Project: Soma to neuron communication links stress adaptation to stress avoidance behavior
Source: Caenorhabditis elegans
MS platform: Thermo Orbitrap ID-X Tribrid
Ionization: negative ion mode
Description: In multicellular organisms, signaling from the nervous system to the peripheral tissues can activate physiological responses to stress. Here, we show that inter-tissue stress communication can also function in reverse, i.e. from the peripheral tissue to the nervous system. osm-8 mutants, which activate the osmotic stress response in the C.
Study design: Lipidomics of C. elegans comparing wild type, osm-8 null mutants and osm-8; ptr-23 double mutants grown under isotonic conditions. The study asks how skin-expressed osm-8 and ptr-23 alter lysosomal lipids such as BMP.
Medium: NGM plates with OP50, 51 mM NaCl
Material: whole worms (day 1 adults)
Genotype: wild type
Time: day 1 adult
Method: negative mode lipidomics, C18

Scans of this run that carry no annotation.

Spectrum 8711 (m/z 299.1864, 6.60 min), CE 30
299.1885:100 278.1478:31 95.8711:32 87.0091:64 81.0346:34 59.0139:71 54.9319:31

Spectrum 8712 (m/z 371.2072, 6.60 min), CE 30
371.2103:55 265.8209:28 258.7129:27 163.1475:34 135.9082:27 59.0139:100

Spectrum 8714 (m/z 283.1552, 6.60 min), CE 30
283.2643:100 283.1976:1

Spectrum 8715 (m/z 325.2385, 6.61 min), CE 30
325.2384:100 281.2134:38

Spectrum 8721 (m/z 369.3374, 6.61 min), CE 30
369.3424:100 333.3362:41 323.3302:41 263.8651:42 102.0451:37 64.0787:35 59.0140:78

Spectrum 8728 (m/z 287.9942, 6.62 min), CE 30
227.9736:15 203.9720:11 185.9629:5 59.0138:100

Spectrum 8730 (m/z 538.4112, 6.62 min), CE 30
99.0086:100

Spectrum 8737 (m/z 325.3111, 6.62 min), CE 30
325.3138:100 281.2148:10 151.9278:8 101.1055:8 91.0333:10

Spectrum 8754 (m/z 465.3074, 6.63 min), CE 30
405.2897:28 75.0154:32 59.0139:100

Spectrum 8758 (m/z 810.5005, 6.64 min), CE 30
526.2947:6 302.2208:5 301.2174:100 257.2276:22 224.0692:5 203.1804:4 168.0430:7

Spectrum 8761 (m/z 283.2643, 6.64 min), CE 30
283.2643:100 83.0501:1

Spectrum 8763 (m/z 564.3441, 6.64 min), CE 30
564.3447:100 419.3618:1 64.9347:1 62.7055:5

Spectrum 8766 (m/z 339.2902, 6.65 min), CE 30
339.2869:100 232.9299:6 148.8798:7

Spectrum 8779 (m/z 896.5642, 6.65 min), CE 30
825.4850:17 377.1130:16 315.1979:32 281.2476:100 141.1437:17 129.0556:19

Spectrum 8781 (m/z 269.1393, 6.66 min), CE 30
72.9930:100

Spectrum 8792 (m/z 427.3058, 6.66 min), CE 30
131.6852:36 123.7409:39 105.5289:38 72.8718:43 69.8128:40 69.4440:40 62.1291:37 59.0139:100 56.7067:37

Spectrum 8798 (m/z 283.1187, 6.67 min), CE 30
83.0500:100

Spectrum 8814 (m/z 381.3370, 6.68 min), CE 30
381.3403:100 287.0262:12 259.9258:14 236.7235:11 107.3619:12 95.2856:12

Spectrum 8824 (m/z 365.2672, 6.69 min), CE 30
365.2709:13 283.2644:100 107.0061:9 59.0137:19

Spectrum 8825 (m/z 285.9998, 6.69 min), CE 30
245.5758:28 131.4022:23 75.2141:22 68.5311:20 59.0139:100 53.5224:23

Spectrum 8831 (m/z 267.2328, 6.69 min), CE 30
267.2327:100 172.9208:5

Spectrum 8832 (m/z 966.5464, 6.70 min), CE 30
301.2189:8 141.0168:100

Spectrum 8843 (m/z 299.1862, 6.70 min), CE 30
299.1886:100 217.0023:53 164.1720:27 87.0090:56 83.0593:29 59.0139:100

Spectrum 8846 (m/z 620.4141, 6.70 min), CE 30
620.4165:17 608.2825:5 181.0121:10 99.0087:100

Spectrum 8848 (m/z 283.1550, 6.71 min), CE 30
283.2643:100 283.1977:1

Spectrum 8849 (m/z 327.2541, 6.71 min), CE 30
327.2555:100 59.0138:43

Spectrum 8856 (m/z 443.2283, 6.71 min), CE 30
4273.1377:100 2062.6997:84 984.6818:79 920.0303:75 532.4102:86

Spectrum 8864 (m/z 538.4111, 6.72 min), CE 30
99.0087:100

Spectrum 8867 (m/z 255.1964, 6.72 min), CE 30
255.1973:100 87.0087:10

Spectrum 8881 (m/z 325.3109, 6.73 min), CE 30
325.3139:100 305.0589:15 295.7283:18 281.2131:18 72.9409:17

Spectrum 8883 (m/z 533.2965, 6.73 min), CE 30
499.4815:46 463.0235:50 145.0503:56 99.0454:53 97.0659:53 59.0137:100

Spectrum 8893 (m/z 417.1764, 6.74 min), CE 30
59.0138:100 52.9199:11

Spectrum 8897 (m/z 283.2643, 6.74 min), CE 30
283.2643:100 83.0500:1

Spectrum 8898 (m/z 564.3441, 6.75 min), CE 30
564.3445:100 99.0087:2 85.0043:1 62.7054:5

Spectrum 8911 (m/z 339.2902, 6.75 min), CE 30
242.0494:100 222.2463:93

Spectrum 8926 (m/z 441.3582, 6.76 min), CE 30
365.3453:45 348.7655:36 286.9561:36 163.9398:37 113.0858:39 89.0835:33 75.0089:100 70.8880:33 59.0138:100

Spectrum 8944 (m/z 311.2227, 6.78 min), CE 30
311.2222:100 130.9865:30

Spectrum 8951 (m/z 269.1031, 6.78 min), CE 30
150.8722:100

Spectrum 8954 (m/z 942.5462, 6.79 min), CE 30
829.6678:4 295.2662:4 206.0957:4 141.0169:100

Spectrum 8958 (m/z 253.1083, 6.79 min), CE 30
209.1547:100 152.6391:16 144.9750:11 59.6466:12 53.5722:15

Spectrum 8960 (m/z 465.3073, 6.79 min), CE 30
405.2882:54 168.9822:29 61.9884:33 59.0140:100

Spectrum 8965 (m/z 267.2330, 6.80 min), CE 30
267.2330:100 221.6252:4 127.2167:4 97.1306:4 68.8509:4

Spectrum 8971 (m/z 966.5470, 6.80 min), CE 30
301.2164:12 287.0585:11 224.1319:8 141.0167:100

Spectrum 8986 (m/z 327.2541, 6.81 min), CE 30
327.2589:100 309.2486:24 257.1990:23 87.0086:22 59.0140:64

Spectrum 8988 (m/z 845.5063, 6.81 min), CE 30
771.5401:100 527.5388:47 295.2284:63 288.2136:40 277.2171:58 161.0558:47

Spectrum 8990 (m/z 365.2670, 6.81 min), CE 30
283.2642:100 88.9050:18 83.9710:19 59.0138:21

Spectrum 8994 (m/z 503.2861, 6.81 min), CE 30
429.8643:45 112.9859:43 112.1090:43 87.0091:45 59.0139:100

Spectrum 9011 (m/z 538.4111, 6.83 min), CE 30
137.3769:17 99.0086:100 68.1308:14

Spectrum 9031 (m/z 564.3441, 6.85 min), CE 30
564.3446:100 218.0668:1 165.8300:1 85.0047:1

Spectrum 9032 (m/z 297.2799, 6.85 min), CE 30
297.2802:100 59.0135:1

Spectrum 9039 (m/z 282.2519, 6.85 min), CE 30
282.2523:100 242.7422:8 147.0938:7 143.0215:7 112.0007:6 65.9956:7 59.8943:7 57.0346:9

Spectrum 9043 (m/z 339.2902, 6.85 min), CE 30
339.2861:100 73.0302:7 59.0139:9

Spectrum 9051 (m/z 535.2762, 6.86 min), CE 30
469.9456:67 159.8916:62 113.0610:73 97.0656:80 59.0141:96 57.0348:100

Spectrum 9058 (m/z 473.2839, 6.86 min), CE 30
473.2815:100 125.8820:7 87.0091:13 72.9488:7 59.0138:39

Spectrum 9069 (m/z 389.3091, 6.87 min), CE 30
367.7412:6 198.7945:5 87.0091:8 59.0138:100

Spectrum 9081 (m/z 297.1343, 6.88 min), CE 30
297.1369:100 239.7292:65

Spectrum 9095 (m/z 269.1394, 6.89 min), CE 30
72.9932:100

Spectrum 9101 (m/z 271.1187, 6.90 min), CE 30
271.1208:100 255.2609:21 227.1292:26 213.1506:32 181.9024:27 176.1812:20 87.0089:47 59.0138:39

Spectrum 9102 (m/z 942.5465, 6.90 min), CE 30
141.0169:100

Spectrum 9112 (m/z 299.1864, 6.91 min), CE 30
299.1887:92 281.2137:43 217.0049:51 129.8900:32 87.0088:65 59.0139:100 57.8951:42 57.0347:48

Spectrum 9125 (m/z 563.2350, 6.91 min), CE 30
504.2155:8 503.2146:100 302.1867:6 186.9024:4 65.9091:5

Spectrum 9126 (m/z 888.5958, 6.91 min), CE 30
737.8769:17 295.2653:76 293.2104:100 293.1763:18 223.1356:19 163.8582:19 102.0767:18 100.0601:17

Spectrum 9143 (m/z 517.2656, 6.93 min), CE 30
456.5624:45 432.2245:48 148.5932:43 92.5688:42 78.7090:43 77.5200:52 69.8577:43 63.6246:55 59.0139:100

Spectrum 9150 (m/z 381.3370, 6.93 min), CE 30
381.3413:100 274.1154:15 217.0037:19 78.0782:13

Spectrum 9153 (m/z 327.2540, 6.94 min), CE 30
327.2563:100 301.7467:18 207.1481:17 153.1826:17 88.8817:16 59.0140:61

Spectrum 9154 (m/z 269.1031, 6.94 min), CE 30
269.2496:100 269.2127:83 269.1768:33 269.1401:15

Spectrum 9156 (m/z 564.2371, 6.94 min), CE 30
545.3654:7 505.2135:9 504.2154:100 356.7226:8 189.8823:7 171.9928:7 64.9175:6

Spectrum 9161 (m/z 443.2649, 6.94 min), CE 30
185.9466:32 179.2106:33 168.0527:38 97.0659:38 90.9213:33 75.0089:42 59.0139:100

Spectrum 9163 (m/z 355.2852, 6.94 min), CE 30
355.2877:100 168.9456:31 97.0665:29 59.0139:70

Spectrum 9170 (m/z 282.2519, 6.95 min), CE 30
282.2519:100 215.7523:6 99.0453:8 83.0499:8 61.0003:6

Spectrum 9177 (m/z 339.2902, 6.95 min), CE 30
204.8623:97 165.0287:100

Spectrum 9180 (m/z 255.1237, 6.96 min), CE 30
255.2596:2 255.2327:100 255.1978:10 255.1624:1 255.1237:1

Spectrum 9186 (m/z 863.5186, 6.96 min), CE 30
789.5220:27 788.5148:16 600.3676:11 500.8464:11 304.2350:13 303.2249:54 302.2209:92 301.2165:79 279.2246:43 278.2200:100 277.2186:76 258.2304:16 257.2287:14 224.0715:9 168.0428:11 145.1391:11 124.1381:9

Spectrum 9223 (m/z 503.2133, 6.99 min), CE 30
503.2135:100 471.2699:6 185.1513:7 168.7884:8 113.0609:8 59.0139:20
